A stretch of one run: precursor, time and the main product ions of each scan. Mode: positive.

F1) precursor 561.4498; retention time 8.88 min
347.289 (99) 429.419 (93) 473.346 (90) 486.356 (86) 487.405 (125) 489.392 (89) 501.425 (98) 543.460 (120) 558.511 (119) 558.578 (156) 559.264 (93) 559.342 (100) 559.443 (999) 559.560 (131)

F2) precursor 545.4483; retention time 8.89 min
177.047 (55) 216.928 (78) 319.221 (86) 473.390 (85) 485.340 (83) 512.417 (56) 526.492 (60) 542.502 (90) 542.560 (167) 543.324 (76) 543.407 (389) 543.439 (389) 543.476 (342) 545.442 (999)

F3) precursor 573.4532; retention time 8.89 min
132.078 (79) 184.886 (83) 389.343 (92) 487.383 (109) 503.412 (125) 505.403 (79) 505.436 (79) 555.499 (78) 570.555 (94) 570.606 (118) 571.376 (114) 571.467 (623) 571.535 (142) 573.458 (999)

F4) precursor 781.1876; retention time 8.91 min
184.072 (21) 223.065 (18) 285.019 (12) 287.014 (10) 299.065 (32) 300.059 (14) 301.143 (10) 355.071 (15) 356.067 (18) 357.050 (10) 357.075 (17) 360.026 (12) 361.030 (11) 781.185 (999)

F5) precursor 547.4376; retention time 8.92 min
141.092 (61) 184.890 (59) 237.142 (76) 263.159 (56) 291.160 (73) 308.314 (66) 445.368 (95) 460.375 (72) 485.422 (77) 487.397 (97) 544.429 (93) 544.473 (109) 545.361 (71) 545.449 (999)

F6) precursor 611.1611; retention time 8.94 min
109.099 (7) 163.113 (7) 197.184 (7) 200.951 (17) 223.071 (9) 224.213 (18) 245.106 (14) 249.115 (7) 277.260 (8) 608.479 (10) 609.137 (8) 609.398 (9) 609.444 (9) 611.161 (999)

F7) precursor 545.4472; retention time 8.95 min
153.050 (45) 158.967 (55) 179.091 (55) 226.946 (60) 403.333 (91) 416.370 (43) 417.359 (54) 473.389 (49) 485.400 (46) 542.486 (55) 542.536 (118) 543.337 (79) 543.454 (492) 545.450 (999)

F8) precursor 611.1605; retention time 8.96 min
196.182 (26) 200.952 (72) 224.214 (40) 226.950 (22) 331.215 (25) 341.216 (24) 473.376 (23) 485.371 (21) 608.439 (21) 608.486 (31) 608.532 (22) 609.441 (50) 609.599 (30) 611.165 (999)

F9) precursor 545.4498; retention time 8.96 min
156.041 (34) 207.084 (43) 216.918 (35) 459.383 (38) 473.407 (43) 485.356 (40) 486.438 (54) 542.491 (63) 542.554 (61) 543.356 (71) 543.443 (466) 543.481 (350) 543.572 (59) 545.452 (999)

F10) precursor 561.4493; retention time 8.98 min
193.078 (83) 235.134 (69) 322.280 (87) 488.416 (77) 497.392 (73) 501.426 (77) 514.427 (101) 558.436 (142) 558.474 (204) 558.552 (75) 559.127 (94) 559.466 (999) 559.576 (99) 561.443 (712)

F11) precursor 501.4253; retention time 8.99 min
158.962 (170) 184.891 (189) 221.161 (43) 226.935 (56) 226.954 (57) 252.874 (59) 330.298 (37) 431.377 (61) 485.492 (38) 498.485 (99) 499.357 (171) 499.405 (175) 499.507 (36) 501.421 (999)

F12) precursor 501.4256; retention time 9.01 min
121.103 (42) 158.959 (166) 162.057 (39) 182.895 (42) 184.892 (83) 226.953 (143) 345.244 (34) 461.335 (46) 498.409 (61) 498.477 (66) 498.511 (87) 499.410 (160) 499.520 (60) 501.424 (999)

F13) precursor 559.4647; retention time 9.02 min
158.969 (81) 163.151 (57) 218.916 (76) 256.267 (85) 264.268 (136) 300.286 (99) 417.365 (64) 473.375 (90) 501.447 (60) 556.547 (81) 556.573 (85) 557.451 (370) 557.572 (98) 559.463 (999)

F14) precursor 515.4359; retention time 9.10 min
95.080 (28) 122.109 (35) 140.033 (28) 151.073 (28) 334.279 (28) 445.392 (62) 447.411 (73) 471.446 (39) 474.509 (31) 512.405 (30) 512.468 (34) 513.419 (102) 513.497 (36) 515.441 (999)

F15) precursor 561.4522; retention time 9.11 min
121.094 (58) 209.114 (65) 211.200 (73) 264.266 (135) 279.173 (152) 280.166 (59) 282.278 (62) 322.242 (69) 333.215 (59) 475.371 (78) 558.486 (149) 558.524 (140) 559.467 (999) 561.456 (782)

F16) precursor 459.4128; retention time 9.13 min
184.889 (81) 293.200 (58) 305.836 (51) 417.369 (60) 440.398 (55) 444.424 (67) 456.404 (55) 456.449 (59) 457.288 (65) 457.364 (126) 457.399 (123) 459.412 (999)

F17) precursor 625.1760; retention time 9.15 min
289.951 (32) 393.975 (42) 455.947 (34) 477.991 (35) 540.005 (171) 541.014 (59) 621.511 (35) 622.031 (575) 623.017 (166) 623.121 (34) 623.156 (54) 623.463 (49) 623.508 (40) 625.179 (999)

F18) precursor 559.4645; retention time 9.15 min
277.210 (36) 405.334 (38) 431.354 (50) 447.370 (49) 503.316 (37) 515.429 (37) 540.551 (42) 556.452 (61) 556.485 (51) 556.578 (65) 557.292 (52) 557.457 (531) 557.572 (49) 559.470 (999)

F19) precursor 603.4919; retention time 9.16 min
265.146 (62) 321.237 (87) 323.198 (194) 325.178 (65) 325.208 (127) 391.249 (78) 531.445 (70) 557.459 (64) 600.443 (112) 600.485 (178) 600.603 (176) 601.477 (999) 601.607 (156) 603.486 (738)

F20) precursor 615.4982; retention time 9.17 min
178.903 (54) 223.093 (88) 249.186 (70) 251.119 (64) 333.231 (219) 543.475 (59) 555.455 (80) 559.433 (69) 599.511 (89) 612.586 (59) 612.630 (61) 613.508 (836) 613.605 (104) 615.507 (999)

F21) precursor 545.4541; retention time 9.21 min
249.151 (32) 263.169 (41) 403.355 (40) 447.358 (36) 459.416 (48) 471.422 (34) 473.436 (36) 485.424 (37) 542.471 (94) 542.558 (60) 543.295 (33) 543.472 (598) 543.565 (35) 545.452 (999)

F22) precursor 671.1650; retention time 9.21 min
225.047 (17) 289.176 (21) 323.198 (25) 325.206 (34) 349.063 (18) 357.056 (24) 391.285 (32) 629.372 (48) 630.394 (23) 640.577 (19) 668.510 (22) 669.215 (32) 669.545 (101) 671.165 (999)

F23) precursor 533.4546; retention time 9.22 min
151.064 (76) 181.085 (100) 275.233 (85) 333.242 (75) 363.282 (88) 391.303 (129) 417.371 (103) 431.378 (89) 445.404 (210) 447.383 (77) 459.417 (76) 530.427 (236) 530.467 (264) 531.454 (999)

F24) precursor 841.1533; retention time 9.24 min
158.966 (43) 200.951 (23) 226.948 (81) 232.913 (26) 362.923 (33) 445.398 (33) 447.412 (20) 513.414 (24) 515.433 (52) 517.425 (25) 517.454 (29) 838.592 (33) 839.197 (21) 841.154 (999)

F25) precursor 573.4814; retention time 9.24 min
200.970 (60) 223.135 (62) 335.202 (61) 459.377 (60) 503.434 (74) 513.454 (101) 554.588 (60) 570.444 (63) 570.512 (113) 570.592 (85) 571.472 (504) 571.504 (788) 571.576 (88) 573.480 (999)

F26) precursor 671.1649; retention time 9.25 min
323.196 (96) 325.210 (93) 357.059 (86) 379.267 (65) 585.477 (78) 603.530 (65) 629.374 (999) 630.375 (400) 631.365 (106) 667.503 (60) 668.533 (66) 668.638 (97) 669.195 (89) 669.522 (186)

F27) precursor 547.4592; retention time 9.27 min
167.072 (77) 181.081 (88) 298.339 (76) 361.291 (75) 363.253 (73) 391.260 (90) 418.315 (70) 419.358 (107) 544.115 (135) 544.429 (114) 544.488 (186) 544.573 (78) 545.115 (174) 545.458 (999)

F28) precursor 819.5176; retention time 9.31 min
394.207 (25) 425.444 (23) 598.358 (39) 707.392 (94) 708.393 (46) 762.444 (999) 763.278 (21) 763.448 (536) 764.456 (134) 765.431 (26) 819.516 (182)

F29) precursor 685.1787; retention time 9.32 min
225.048 (16) 226.952 (20) 245.078 (23) 301.063 (16) 355.071 (31) 357.065 (18) 413.344 (13) 560.500 (16) 668.608 (16) 682.514 (18) 682.651 (22) 683.197 (18) 683.549 (36) 685.177 (999)

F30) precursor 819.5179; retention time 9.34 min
216.921 (179) 226.954 (81) 425.406 (46) 598.373 (66) 599.373 (52) 707.392 (77) 708.402 (102) 762.326 (122) 762.359 (140) 762.443 (999) 763.446 (523) 764.422 (115) 765.457 (67) 819.512 (304)

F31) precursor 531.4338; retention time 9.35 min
158.969 (88) 226.951 (102) 361.283 (47) 417.364 (38) 445.391 (81) 459.413 (41) 460.396 (41) 461.352 (47) 513.464 (42) 528.451 (73) 528.549 (126) 529.453 (999) 529.546 (76) 531.431 (750)

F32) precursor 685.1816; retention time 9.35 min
225.041 (51) 249.157 (66) 305.005 (53) 547.346 (50) 560.494 (189) 561.504 (123) 681.491 (51) 681.545 (60) 682.508 (98) 682.621 (54) 683.177 (47) 683.440 (58) 683.531 (198) 685.176 (999)

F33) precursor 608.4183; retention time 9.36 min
104.986 (28) 135.000 (29) 200.950 (38) 223.129 (29) 331.224 (141) 473.415 (27) 517.416 (27) 543.490 (29) 547.396 (48) 569.272 (28) 605.448 (55) 605.532 (73) 606.495 (73) 608.418 (999)

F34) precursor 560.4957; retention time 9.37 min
139.032 (34) 235.132 (27) 277.212 (24) 278.212 (22) 349.203 (22) 433.382 (23) 515.439 (21) 557.397 (35) 557.486 (164) 557.576 (21) 558.431 (74) 558.486 (157) 558.565 (41) 560.495 (999)

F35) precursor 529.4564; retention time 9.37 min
153.056 (25) 158.966 (34) 226.952 (53) 417.347 (29) 431.390 (35) 459.410 (32) 461.290 (30) 461.405 (33) 471.354 (26) 510.426 (26) 526.399 (35) 526.468 (29) 527.438 (146) 529.455 (999)

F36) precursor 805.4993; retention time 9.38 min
226.947 (56) 380.187 (85) 381.183 (37) 529.452 (36) 584.348 (80) 693.333 (58) 693.381 (96) 694.342 (53) 694.378 (71) 695.379 (36) 748.430 (999) 749.435 (481) 750.447 (129) 805.502 (178)

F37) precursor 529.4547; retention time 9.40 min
119.087 (32) 218.138 (31) 226.951 (56) 294.168 (29) 500.457 (36) 513.414 (30) 513.450 (28) 513.534 (41) 526.376 (43) 526.452 (66) 526.501 (58) 526.536 (58) 527.442 (80) 529.459 (999)

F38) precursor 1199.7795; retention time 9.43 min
563.237 (14) 1197.764 (14) 1199.784 (999)

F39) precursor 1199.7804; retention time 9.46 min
226.949 (65) 302.878 (34) 474.930 (37) 921.519 (36) 1197.700 (145) 1197.776 (216) 1199.775 (999)

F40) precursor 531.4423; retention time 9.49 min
158.966 (122) 193.115 (64) 237.093 (45) 460.409 (46) 498.481 (66) 500.430 (51) 512.501 (47) 513.450 (89) 514.436 (53) 528.398 (72) 528.548 (137) 529.354 (59) 529.456 (999) 529.552 (107)

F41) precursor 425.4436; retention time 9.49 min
117.010 (74) 158.192 (74) 186.223 (456) 187.226 (102) 200.203 (122) 214.253 (474) 215.253 (82) 228.208 (84) 228.234 (94) 256.260 (300) 257.161 (108) 257.252 (85) 285.194 (213) 425.445 (999)

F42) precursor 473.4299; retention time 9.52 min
135.006 (132) 139.118 (95) 242.828 (85) 415.340 (103) 470.414 (94) 471.327 (119) 471.372 (103) 471.418 (149) 473.426 (999)

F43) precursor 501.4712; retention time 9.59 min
158.962 (123) 226.920 (37) 226.953 (37) 453.481 (35) 454.488 (38) 486.458 (25) 498.499 (65) 499.386 (25) 499.441 (62) 499.493 (51) 501.468 (999)

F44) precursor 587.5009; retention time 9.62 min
107.953 (40) 167.062 (40) 221.113 (49) 221.144 (45) 331.232 (77) 518.479 (51) 527.395 (59) 527.478 (70) 569.593 (43) 584.509 (50) 585.331 (83) 585.512 (551) 585.628 (44) 587.502 (999)

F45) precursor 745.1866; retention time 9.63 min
200.951 (71) 224.066 (74) 226.949 (161) 539.403 (73) 541.420 (72) 741.602 (104) 742.528 (105) 742.594 (184) 742.721 (97) 743.125 (73) 743.184 (121) 743.588 (210) 743.620 (208) 745.190 (999)

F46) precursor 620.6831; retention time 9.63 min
331.957 (33) 415.969 (35) 455.986 (40) 475.996 (37) 477.989 (68) 539.997 (130) 553.444 (44) 558.019 (64) 617.477 (58) 617.550 (46) 618.462 (29) 618.515 (113) 618.661 (40) 620.678 (999)

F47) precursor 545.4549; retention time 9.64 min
135.001 (26) 209.127 (19) 216.920 (15) 445.372 (21) 473.454 (17) 475.447 (21) 514.503 (19) 528.446 (16) 542.459 (31) 542.544 (62) 543.341 (20) 543.470 (366) 543.554 (23) 545.455 (999)

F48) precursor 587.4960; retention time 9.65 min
139.035 (56) 158.960 (67) 226.944 (60) 331.186 (54) 331.219 (82) 517.443 (77) 527.482 (54) 584.469 (69) 584.565 (86) 584.613 (61) 585.384 (133) 585.482 (532) 585.521 (477) 587.495 (999)

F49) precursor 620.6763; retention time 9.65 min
331.953 (31) 413.975 (33) 455.990 (32) 476.003 (57) 477.977 (74) 540.010 (107) 553.457 (64) 554.468 (29) 555.432 (33) 558.004 (42) 617.513 (88) 618.498 (50) 618.532 (51) 620.678 (999)

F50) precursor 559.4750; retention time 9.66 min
158.959 (54) 162.117 (61) 216.919 (114) 226.955 (111) 459.423 (122) 487.458 (60) 499.440 (73) 540.470 (55) 540.556 (80) 556.588 (80) 556.637 (62) 557.489 (889) 557.596 (71) 559.472 (999)

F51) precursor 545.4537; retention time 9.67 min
135.003 (19) 151.076 (18) 207.089 (20) 375.291 (19) 459.432 (16) 460.403 (17) 473.403 (16) 512.444 (17) 527.535 (24) 542.469 (49) 542.518 (31) 543.362 (22) 543.474 (379) 545.453 (999)

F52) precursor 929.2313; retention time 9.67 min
158.962 (67) 226.952 (107) 268.296 (36) 297.079 (32) 299.059 (43) 355.075 (30) 357.069 (52) 359.016 (37) 361.022 (32) 453.480 (232) 454.478 (38) 479.495 (204) 480.501 (46) 929.227 (999)

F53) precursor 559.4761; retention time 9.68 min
218.927 (56) 226.943 (61) 361.308 (56) 389.336 (62) 445.394 (57) 473.427 (62) 489.422 (80) 499.434 (52) 500.449 (59) 517.449 (59) 556.474 (76) 557.492 (719) 557.594 (132) 559.472 (999)

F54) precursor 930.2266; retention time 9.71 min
158.968 (128) 186.217 (99) 216.916 (100) 226.949 (536) 394.249 (98) 453.478 (561) 478.851 (106) 479.492 (515) 480.503 (104) 555.462 (114) 665.462 (98) 866.669 (157) 927.239 (122) 930.232 (999)

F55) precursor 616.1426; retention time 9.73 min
167.052 (106) 239.094 (85) 241.093 (89) 286.009 (97) 288.006 (107) 357.068 (210) 358.072 (124) 359.060 (96) 613.461 (244) 613.491 (299) 613.520 (317) 614.490 (133) 614.530 (123) 616.135 (999)

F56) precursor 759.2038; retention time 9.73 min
158.964 (71) 184.081 (55) 216.924 (58) 223.066 (49) 225.043 (46) 226.955 (134) 300.058 (44) 355.067 (59) 553.461 (43) 755.605 (47) 756.649 (43) 757.241 (66) 757.619 (62) 759.202 (999)

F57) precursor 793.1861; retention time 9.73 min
158.964 (152) 184.070 (179) 216.924 (132) 226.951 (243) 299.065 (57) 331.235 (61) 352.869 (53) 359.190 (52) 369.338 (52) 430.110 (49) 455.402 (67) 515.444 (65) 791.227 (53) 793.198 (999)

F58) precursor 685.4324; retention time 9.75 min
685.432 (999)

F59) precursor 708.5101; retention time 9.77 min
383.141 (89) 439.204 (203) 440.198 (83) 495.257 (999) 496.276 (303) 497.271 (118) 551.325 (980) 552.322 (351) 553.331 (135) 607.294 (93) 607.388 (736) 608.382 (360) 663.450 (405) 664.461 (170)

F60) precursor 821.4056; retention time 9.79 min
685.243 (23) 685.301 (53) 685.430 (999) 686.261 (21) 686.437 (420) 687.370 (28) 687.436 (104)

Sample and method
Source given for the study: animalia
Instrument: maXis
Preparation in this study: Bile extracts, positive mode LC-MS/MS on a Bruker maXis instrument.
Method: positive mode LC-MS/MS, maXis
Material: bile
Study: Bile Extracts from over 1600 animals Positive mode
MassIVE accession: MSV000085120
